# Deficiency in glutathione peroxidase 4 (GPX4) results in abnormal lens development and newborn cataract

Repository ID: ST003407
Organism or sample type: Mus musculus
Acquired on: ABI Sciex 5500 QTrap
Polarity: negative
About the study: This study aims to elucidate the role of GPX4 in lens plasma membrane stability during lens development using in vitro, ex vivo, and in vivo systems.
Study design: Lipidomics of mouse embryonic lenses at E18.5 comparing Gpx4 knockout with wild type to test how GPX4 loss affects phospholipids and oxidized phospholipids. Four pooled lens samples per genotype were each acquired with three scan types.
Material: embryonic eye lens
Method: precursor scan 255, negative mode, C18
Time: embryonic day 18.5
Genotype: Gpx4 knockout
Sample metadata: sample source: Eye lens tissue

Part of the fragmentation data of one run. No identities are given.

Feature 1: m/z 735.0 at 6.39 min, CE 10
442.9 48
486.9 71
490.9 36
506.9 59
530.9 37
548.8 40
634.9 48
654.9 43
695.2 77
734.8 100

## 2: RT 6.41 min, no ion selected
318.9 3
358.6 6
364.3 4
435.0 2
493.0 2
507.2 2
586.6 4
595.0 2
667.7 100
740.0 5

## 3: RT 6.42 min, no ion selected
302.3 4
398.7 8
412.8 5
426.9 3
540.1 3
667.6 100
740.0 2

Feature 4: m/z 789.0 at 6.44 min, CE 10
479.0 56
484.9 50
525.0 60
540.9 54
562.9 50
564.9 74
584.9 62
728.9 50
748.9 51
788.9 100

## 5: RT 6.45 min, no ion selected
358.9 2
667.6 100

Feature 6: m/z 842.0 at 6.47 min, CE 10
156.1 26
172.1 100
173.1 37
255.2 62
256.2 42
317.0 25
349.0 28
668.4 58
841.8 27
842.2 49

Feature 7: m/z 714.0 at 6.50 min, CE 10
384.1 75
442.0 49
574.0 67
633.9 82
653.9 63
674.0 72
694.0 79
713.9 100
714.0 67
714.3 67

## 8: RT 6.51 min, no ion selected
359.0 2
667.5 100

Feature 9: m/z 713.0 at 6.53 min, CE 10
383.2 52
441.0 35
448.9 35
469.2 27
506.9 27
528.9 33
549.0 43
692.9 29
693.1 43
712.9 100

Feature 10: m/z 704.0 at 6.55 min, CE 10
297.2 100
432.0 28
460.0 28
479.9 24
502.2 25
519.9 27
665.9 20
703.9 39
704.1 19
704.4 59

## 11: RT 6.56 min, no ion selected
667.6 100

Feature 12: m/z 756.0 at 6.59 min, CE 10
325.1 40
364.9 31
418.9 47
512.0 62
514.0 44
591.9 44
655.8 77
676.0 37
755.9 100
756.2 77

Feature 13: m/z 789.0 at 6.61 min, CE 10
327.2 59
354.9 78
367.0 80
381.0 59
544.9 100
562.9 59
584.9 70
605.0 85
689.0 54
788.8 76

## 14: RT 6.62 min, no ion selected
667.7 100

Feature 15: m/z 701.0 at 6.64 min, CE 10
445.2 100
452.9 23
476.9 23
516.9 34
556.9 27
560.9 27
621.0 21
660.9 26
700.9 52
701.2 43

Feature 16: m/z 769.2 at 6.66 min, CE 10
435.3 58
455.0 78
460.9 63
482.9 98
520.9 76
544.9 55
608.9 54
629.0 57
648.9 78
768.9 100

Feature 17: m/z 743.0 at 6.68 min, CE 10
454.9 54
470.9 53
498.9 51
518.9 53
538.9 47
558.9 57
643.0 57
702.9 51
722.9 56
742.9 100

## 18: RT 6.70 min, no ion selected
667.6 100

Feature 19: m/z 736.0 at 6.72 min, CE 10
255.2 8
298.3 100
300.3 51
312.3 32
655.9 13
668.4 23
695.9 10
715.9 15
735.9 18
736.2 10

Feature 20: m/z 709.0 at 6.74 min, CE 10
303.2 100
441.0 9
464.9 14
484.9 16
504.9 10
544.9 9
629.0 9
668.9 8
689.0 14
708.9 18

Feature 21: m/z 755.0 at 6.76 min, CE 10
365.2 14
467.0 15
486.9 17
526.9 17
530.9 14
634.9 19
670.8 14
714.9 19
734.9 18
755.1 100

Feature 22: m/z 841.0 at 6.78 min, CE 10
156.1 21
172.1 100
172.4 22
255.3 49
303.2 14
371.1 18
432.9 15
441.0 14
667.4 28
840.8 22

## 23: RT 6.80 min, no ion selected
302.2 9
321.6 8
344.0 6
368.8 6
383.6 8
406.9 10
482.8 11
499.0 18
667.8 100
693.7 11

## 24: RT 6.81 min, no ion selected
313.2 25
341.8 37
358.9 43
390.9 34
472.4 36
483.2 39
512.5 26
584.2 54
667.8 100
694.2 22

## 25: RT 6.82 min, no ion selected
313.5 28
322.8 27
341.5 43
358.2 86
400.9 100
451.9 27
483.8 28
499.7 37
667.3 69
914.5 19

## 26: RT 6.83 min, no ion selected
303.3 35
343.0 41
358.8 64
399.8 62
442.3 65
455.2 73
484.5 47
499.7 100
667.9 47
682.8 51

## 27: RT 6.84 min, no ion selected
325.1 94
359.2 100
370.2 45
392.7 36
400.2 55
403.9 54
484.1 38
493.1 38
499.9 39
562.2 38

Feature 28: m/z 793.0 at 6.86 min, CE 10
303.2 51
357.0 37
465.1 50
508.9 58
521.0 34
528.9 43
568.9 55
608.9 47
772.8 67
792.9 100

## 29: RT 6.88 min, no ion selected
320.3 30
358.8 100
399.5 26
419.0 23
434.9 23
457.0 36
484.4 22
499.7 30
528.3 22
752.0 24

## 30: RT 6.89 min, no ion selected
313.6 93
340.7 39
359.2 57
373.0 21
398.7 21
420.0 27
456.0 64
486.0 100
499.2 31
517.4 55

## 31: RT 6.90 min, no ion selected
326.6 100
358.6 87
371.5 56
398.3 67
411.2 67
436.0 54
443.0 51
452.7 74
493.3 51
599.2 59

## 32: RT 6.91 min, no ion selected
325.7 100
372.8 29
386.6 36
400.0 33
457.0 38
504.9 37
530.3 32
605.0 29
667.9 64
777.2 44

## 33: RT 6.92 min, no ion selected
326.9 100
359.0 78
367.5 65
414.8 43
422.2 28
483.9 29
512.3 63
573.6 40
598.0 32
654.4 75

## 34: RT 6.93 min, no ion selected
301.6 52
313.7 100
327.1 87
339.7 59
358.9 78
389.0 46
402.9 57
446.1 67
455.3 70
484.5 63

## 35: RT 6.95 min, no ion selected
301.2 20
325.9 90
359.0 100
382.0 30
425.7 40
449.0 26
484.4 56
497.8 26
514.5 78
533.1 42

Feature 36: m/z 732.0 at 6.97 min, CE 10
278.3 43
303.3 91
304.1 53
414.9 55
418.0 42
526.0 76
547.9 55
711.9 68
732.0 100
732.4 41

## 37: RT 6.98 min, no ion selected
313.7 29
326.9 100
357.7 24
399.0 42
418.5 42
430.0 19
446.4 45
484.6 22
488.8 18
499.9 18

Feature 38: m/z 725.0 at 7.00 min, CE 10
303.2 74
401.0 79
500.9 59
541.0 71
624.9 67
644.9 65
679.3 52
704.9 74
724.9 100
725.2 68

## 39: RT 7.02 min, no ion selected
313.3 35
327.0 100
343.1 73
360.0 21
398.8 19
426.4 29
456.7 29
485.4 42
511.8 65
617.6 24

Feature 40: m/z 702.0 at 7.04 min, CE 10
303.2 55
315.0 27
469.1 29
472.2 29
522.0 29
621.8 37
656.3 27
661.9 33
701.9 62
702.2 100

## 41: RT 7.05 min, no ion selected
326.9 100
338.9 16
354.0 16
383.9 33
399.8 33
419.2 24
485.0 37
500.8 18
511.8 22
671.1 15

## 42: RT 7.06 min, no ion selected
326.9 100
373.7 30
387.1 21
404.2 53
422.6 19
446.4 50
485.3 24
499.0 35
511.1 52
515.7 22

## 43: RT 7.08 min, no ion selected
319.3 45
326.9 100
342.8 31
359.0 73
373.1 32
418.4 66
469.0 26
485.0 41
499.9 95
511.2 58

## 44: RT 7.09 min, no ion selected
323.2 62
327.1 100
341.0 27
359.1 85
387.5 33
408.2 61
435.9 45
515.1 42
532.0 59
553.0 27

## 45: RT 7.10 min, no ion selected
303.0 38
324.0 100
327.0 64
373.1 79
400.1 74
406.8 83
435.5 45
444.9 40
485.1 62
511.0 77

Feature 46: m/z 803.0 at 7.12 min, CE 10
303.1 59
397.0 37
598.9 47
618.9 50
623.0 46
682.9 41
722.9 38
762.9 34
782.9 65
802.9 100

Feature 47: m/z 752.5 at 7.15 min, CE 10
303.3 100
304.3 46
329.0 12
494.9 12
548.9 11
652.9 13
712.9 16
732.9 11
752.3 28
752.9 28

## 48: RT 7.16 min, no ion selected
327.2 53
374.8 96
397.7 31
402.3 71
413.2 31
431.8 49
465.7 31
493.7 36
540.0 100
598.0 36

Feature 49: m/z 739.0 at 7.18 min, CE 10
321.0 56
401.2 43
406.9 57
415.1 46
509.9 76
514.9 100
619.0 54
678.9 51
738.9 76
739.3 74

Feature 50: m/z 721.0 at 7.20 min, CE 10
303.2 99
454.9 47
516.9 71
537.0 100
542.9 47
620.9 42
660.9 42
700.9 49
720.9 88
721.3 41

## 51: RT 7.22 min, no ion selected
327.1 100
359.1 28
435.3 22
457.5 29
473.0 29
500.9 41
511.5 22
569.0 26
585.5 26
596.6 29

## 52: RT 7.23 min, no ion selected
301.4 26
317.4 21
327.2 29
339.3 29
359.0 100
378.4 55
399.7 25
419.4 31
491.9 30
654.0 23

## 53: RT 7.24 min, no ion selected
327.2 68
339.4 86
358.8 82
401.3 64
433.3 100
483.1 93
500.2 45
531.0 48
587.3 66
641.8 61

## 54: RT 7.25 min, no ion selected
301.5 66
322.1 41
327.1 48
341.8 57
358.9 95
400.8 41
444.2 70
470.3 45
498.9 100
531.0 48

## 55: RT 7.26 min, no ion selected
301.1 78
327.2 89
361.0 81
370.6 100
387.8 43
403.5 97
424.1 62
469.5 46
483.5 62
559.2 38

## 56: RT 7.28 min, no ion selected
302.5 67
327.2 40
342.2 42
358.6 33
405.8 51
444.0 65
470.2 56
484.1 70
499.1 42
597.3 100

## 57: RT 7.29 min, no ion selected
301.3 34
318.8 37
358.9 100
373.1 38
387.4 41
403.9 37
527.5 25
537.0 28
677.0 22
695.5 22

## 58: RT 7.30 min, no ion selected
301.2 100
322.2 59
355.2 30
359.0 32
366.2 30
403.9 41
420.7 34
468.6 41
593.5 82
654.1 86

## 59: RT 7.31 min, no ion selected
314.6 49
351.0 46
358.3 46
385.5 92
405.0 100
426.4 44
435.7 90
486.0 46
532.0 62
597.4 56

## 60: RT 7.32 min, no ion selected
301.7 57
339.4 89
351.2 57
359.1 100
397.6 71
427.9 71
500.8 64
512.2 96
586.4 57
603.0 75

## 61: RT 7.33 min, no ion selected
314.5 41
320.3 30
340.7 24
358.4 22
383.2 41
391.2 37
403.8 100
419.6 19
470.9 31
509.3 26

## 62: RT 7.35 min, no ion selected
301.2 48
313.2 32
320.8 100
329.0 42
339.0 74
344.8 32
404.5 70
417.2 80
455.0 30
469.9 36

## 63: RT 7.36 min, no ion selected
301.1 44
320.9 27
351.3 82
358.6 80
379.3 62
403.4 100
411.0 40
431.4 64
505.0 33
511.4 62

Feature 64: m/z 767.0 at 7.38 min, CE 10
462.9 58
502.9 54
522.9 71
562.9 64
620.9 56
626.9 64
646.8 69
746.9 79
766.9 100
767.3 70

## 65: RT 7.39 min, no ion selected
301.2 100
340.9 27
359.5 22
393.2 25
399.0 30
420.0 25
437.0 36
512.4 32
599.1 35
652.7 21

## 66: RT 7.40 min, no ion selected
301.3 33
359.0 100
365.0 18
385.9 29
393.1 65
444.0 28
512.1 24
519.1 26
532.3 65
581.4 19

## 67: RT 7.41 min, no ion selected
301.8 40
322.7 31
327.2 38
351.4 40
368.3 100
393.0 40
419.4 40
434.3 62
511.5 38
733.0 47

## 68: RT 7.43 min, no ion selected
301.2 100
322.9 31
341.0 19
358.8 40
379.1 17
481.4 28
507.5 31
511.9 59
615.6 15
770.2 17

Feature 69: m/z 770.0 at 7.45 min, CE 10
351.9 91
425.0 44
443.9 60
453.0 47
462.0 47
561.8 51
606.0 60
629.9 58
669.9 55
769.9 100

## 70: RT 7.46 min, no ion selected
301.1 100
323.2 9
327.2 14
351.5 25
398.6 11
405.4 27
408.4 14
423.2 23
482.8 11
511.8 59

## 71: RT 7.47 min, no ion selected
301.1 100
351.4 43
371.7 20
393.1 31
398.6 37
442.8 16
511.7 61
549.3 21
597.8 14
735.0 34

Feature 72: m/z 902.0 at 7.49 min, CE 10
255.2 35
385.0 35
509.0 39
528.9 41
550.8 35
597.8 100
741.9 43
801.9 32
881.9 38
902.3 42

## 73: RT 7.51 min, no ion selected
301.2 100
351.2 25
358.8 14
398.7 14
404.8 10
429.0 9
537.9 18
597.9 13
613.8 18
946.2 13

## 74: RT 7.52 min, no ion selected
301.1 97
339.1 17
351.2 16
364.8 20
429.9 25
511.8 100
537.8 21
586.1 15
614.0 44
946.8 13

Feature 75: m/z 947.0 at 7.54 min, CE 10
371.0 56
404.9 62
417.0 49
425.0 69
454.9 46
484.9 44
565.0 54
622.9 62
683.0 100
720.9 67

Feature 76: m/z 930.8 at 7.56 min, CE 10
255.2 30
349.0 14
375.1 16
449.2 8
471.1 9
653.2 21
654.3 100
707.2 17
708.2 28
930.4 19

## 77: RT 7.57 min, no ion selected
301.2 77
322.2 17
359.0 16
392.9 19
428.9 21
511.8 100
532.0 19
537.3 21
614.1 49
946.6 23

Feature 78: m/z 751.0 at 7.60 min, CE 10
309.1 39
419.1 42
467.0 59
522.9 42
526.9 53
546.9 67
566.9 94
710.8 41
730.9 78
750.9 100

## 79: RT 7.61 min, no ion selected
301.3 45
323.0 18
351.0 36
470.0 9
511.8 100
537.8 24
586.0 10
613.8 62
930.8 12
972.4 10

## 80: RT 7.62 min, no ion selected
301.2 100
323.5 14
351.1 19
358.2 18
393.0 22
399.1 16
435.4 14
511.7 64
538.0 41
613.8 87

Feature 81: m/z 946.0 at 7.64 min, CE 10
255.3 100
298.1 42
432.9 23
542.0 33
624.0 33
631.0 27
641.9 30
653.3 40
885.8 43
945.8 58

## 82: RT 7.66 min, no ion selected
301.1 100
335.0 52
351.2 35
435.0 20
511.4 56
538.1 27
613.8 91
661.7 26
929.4 19
972.1 18

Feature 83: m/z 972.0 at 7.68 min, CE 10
255.2 65
281.2 100
381.0 18
561.9 18
581.9 21
596.8 16
639.9 18
791.8 20
805.9 22
811.8 23

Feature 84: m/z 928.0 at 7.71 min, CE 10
299.9 61
457.9 37
475.0 45
550.9 43
624.0 35
642.0 37
703.9 41
867.8 39
927.9 100
928.4 51

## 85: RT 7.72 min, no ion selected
301.2 84
323.3 17
351.4 38
358.9 22
398.9 16
511.4 38
538.1 27
613.7 100
930.4 20
972.1 20

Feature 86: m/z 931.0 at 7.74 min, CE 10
255.3 70
375.0 52
403.0 48
447.0 54
523.0 66
655.3 100
666.9 70
770.9 60
910.9 52
930.9 60

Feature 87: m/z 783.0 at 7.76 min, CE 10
495.0 58
497.1 36
538.9 61
558.9 55
578.9 36
599.0 54
658.9 39
703.0 42
762.8 35
782.9 100

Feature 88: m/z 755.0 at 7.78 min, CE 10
349.0 22
365.2 35
401.3 23
436.9 19
443.1 21
447.0 21
530.9 23
548.9 21
734.9 30
755.0 100

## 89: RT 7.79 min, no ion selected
301.2 100
322.8 15
351.1 13
358.9 10
393.0 17
435.8 11
507.5 14
511.8 94
538.0 23
613.8 32

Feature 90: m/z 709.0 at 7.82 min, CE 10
255.2 46
317.0 48
414.9 41
425.0 36
436.9 39
452.9 35
464.9 43
568.9 32
608.9 43
708.9 100

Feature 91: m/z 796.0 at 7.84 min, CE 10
391.0 34
462.2 34
467.9 41
523.9 35
571.8 32
583.9 33
631.8 36
651.9 36
775.8 47
795.9 100

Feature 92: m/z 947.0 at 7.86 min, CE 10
395.1 93
432.9 89
738.9 82
740.9 100
742.9 86
806.9 80
862.9 89
866.9 82
946.8 100
947.3 80

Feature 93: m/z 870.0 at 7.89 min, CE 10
255.2 100
403.1 23
519.0 24
539.9 28
549.8 23
561.9 25
809.9 23
849.9 24
869.9 28
870.4 77

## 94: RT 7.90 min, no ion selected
301.1 100
322.8 10
351.2 8
435.2 10
473.2 5
507.4 29
511.6 16
538.0 31
597.3 7
613.9 76

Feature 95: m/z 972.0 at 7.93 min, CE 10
255.2 100
281.2 74
297.2 26
300.0 15
325.0 11
513.9 10
643.9 9
767.8 19
887.8 10
971.9 9

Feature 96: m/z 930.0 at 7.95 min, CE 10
255.2 100
281.2 69
301.0 46
350.0 44
375.0 47
435.2 76
437.2 61
446.0 44
729.9 44
929.8 68

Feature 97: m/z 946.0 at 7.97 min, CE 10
357.9 44
359.1 44
364.9 47
377.0 44
562.9 56
589.9 44
621.9 100
710.3 71
742.8 62
802.0 44

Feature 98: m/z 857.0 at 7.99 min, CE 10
303.3 12
391.2 31
526.9 11
553.2 17
612.9 15
650.9 10
776.9 10
836.8 14
856.8 14
857.3 100

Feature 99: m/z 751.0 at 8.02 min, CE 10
363.0 40
399.0 38
436.9 39
465.0 38
487.0 83
526.9 37
586.9 39
690.9 53
730.9 46
750.9 100

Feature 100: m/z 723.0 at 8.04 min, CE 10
283.2 100
283.7 12
390.9 8
409.0 8
452.9 7
457.3 18
518.9 6
536.9 7
685.1 9
722.8 14
